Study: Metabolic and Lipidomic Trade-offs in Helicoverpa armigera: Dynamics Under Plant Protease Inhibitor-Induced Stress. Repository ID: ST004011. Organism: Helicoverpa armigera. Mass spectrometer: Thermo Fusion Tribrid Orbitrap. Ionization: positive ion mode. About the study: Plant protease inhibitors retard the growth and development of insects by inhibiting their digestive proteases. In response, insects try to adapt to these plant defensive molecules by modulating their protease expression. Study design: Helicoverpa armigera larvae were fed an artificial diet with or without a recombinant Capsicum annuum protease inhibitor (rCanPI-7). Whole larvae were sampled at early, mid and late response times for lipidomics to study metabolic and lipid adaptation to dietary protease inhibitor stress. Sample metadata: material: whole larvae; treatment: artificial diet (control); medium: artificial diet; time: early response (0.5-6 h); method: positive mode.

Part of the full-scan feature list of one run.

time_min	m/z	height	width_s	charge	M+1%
8.47	874.7856	6.1e4	19	-	-
8.47	333.1670	6.0e4	20	-	-
8.47	666.4982	5.8e4	15	-	-
8.47	660.4264	5.8e4	9	-	-
8.47	572.4882	5.8e4	9	-	-
8.47	945.5650	5.8e4	43	-	-
8.47	352.8974	5.5e4	41	-	-
8.47	890.5497	5.5e4	28	-	-
8.47	425.3777	5.3e4	31	-	-
8.47	489.8161	5.0e4	59	-	-
8.47	788.6153	4.9e4	17	-	-
8.47	328.8339	4.3e4	24	-	-
8.50	822.5626	1.2e6	7	1	49
8.50	591.4598	9.1e5	9	1	41
8.50	932.6250	7.1e5	9	1	73
8.50	745.5228	6.6e5	7	1	42
8.50	758.5790	6.3e5	9	1	48
8.50	703.5242	6.2e5	9	1	48
8.50	820.6075	6.2e5	15	1	41
8.50	820.5469	6.1e5	15	1	46
8.50	763.5334	5.8e5	7	1	52
8.50	790.5597	5.7e5	13	1	50
8.50	597.4490	5.4e5	11	1	43
8.50	740.5674	4.9e5	7	1	34
8.50	794.5918	3.8e5	7	1	43
8.50	639.4579	3.7e5	7	-	-
8.50	840.5733	3.7e5	11	1	49
8.50	842.5889	3.6e5	7	1	50
8.50	937.5803	3.4e5	7	1	63
8.50	758.5347	3.2e5	28	1	45
8.50	593.4777	3.0e5	11	1	35
8.50	638.4992	2.2e5	17	1	35
8.50	785.5155	2.2e5	7	-	-
8.50	725.5065	2.2e5	7	-	-
8.50	804.5519	2.1e5	9	-	-
8.50	678.5666	2.1e5	9	1	37
8.50	838.5574	2.1e5	9	1	56
8.50	484.4994	2.0e5	13	-	-
8.50	589.4438	1.9e5	17	1	42
8.50	684.5413	1.9e5	15	1	52
8.50	484.4400	1.8e5	15	-	-
8.50	836.5415	1.8e5	9	1	61
8.50	991.4666	1.8e5	48	-	-
8.50	739.4735	1.8e5	7	-	-
8.50	619.4310	1.7e5	11	-	-
8.50	633.4704	1.7e5	13	1	33
8.50	647.5000	1.7e5	11	1	40
8.50	812.5419	1.6e5	7	1	83
8.50	794.5312	1.6e5	19	1	53
8.50	606.4722	1.4e5	15	1	38
8.50	683.5231	1.4e5	11	-	-
8.50	658.5253	1.4e5	13	1	36
8.50	573.4510	1.4e5	11	-	-
8.50	835.5893	1.4e5	11	-	-
8.50	928.5400	1.2e5	41	-	-
8.50	700.4913	1.2e5	9	-	-
8.50	611.4280	1.2e5	13	-	-
8.50	635.4261	1.1e5	11	-	-
8.50	751.5214	1.1e5	20	-	-
8.50	582.4730	1.1e5	9	-	-
8.50	661.5405	9.3e4	13	-	-
8.50	780.5150	8.9e4	6	-	-
8.50	531.4046	8.6e4	11	-	-
8.50	806.5903	8.6e4	7	-	-
8.50	599.4285	7.9e4	7	-	-
8.50	613.4828	7.8e4	13	-	-
8.50	313.2371	7.3e4	20	-	-
8.50	571.4340	7.3e4	15	-	-
8.50	311.2215	7.2e4	19	-	-
8.50	636.5197	7.0e4	44	-	-
8.50	353.2684	6.3e4	13	-	-
8.50	587.4283	6.2e4	26	-	-
8.50	698.5204	6.1e4	15	-	-
8.50	713.4756	6.0e4	28	-	-
8.50	543.4021	6.0e4	15	-	-
8.50	775.5324	5.7e4	39	-	-
8.50	462.3943	5.5e4	9	-	-
8.50	275.2003	5.1e4	20	-	-
8.50	601.4441	4.8e4	17	-	-
8.50	804.6064	4.3e4	28	-	-
8.53	681.5415	6.6e5	28	1	45
8.53	633.5090	5.5e5	15	1	32
8.53	506.4541	4.7e5	26	-	-
8.53	663.5313	3.7e5	13	-	-
8.53	719.5072	1.8e5	7	-	-
8.53	628.5148	1.2e5	20	1	37
8.53	834.5856	1.2e5	15	-	-
8.53	384.3834	1.0e5	17	-	-
8.53	741.4899	1.0e5	9	-	-
8.53	615.4986	9.4e4	13	1	33
8.53	696.5776	7.6e4	9	-	-
8.53	315.2528	6.7e4	47	-	-
8.53	971.4933	5.6e4	20	-	-
8.56	714.5514	1.2e5	11	-	-
8.56	649.6612	6.0e4	9	-	-
8.59	360.3234	7.0e5	13	1	26
8.59	697.6584	2.8e5	11	1	56
8.59	629.4777	2.2e5	15	1	45
8.59	321.3149	1.9e5	11	-	-
8.62	664.5150	1.1e6	19	1	51
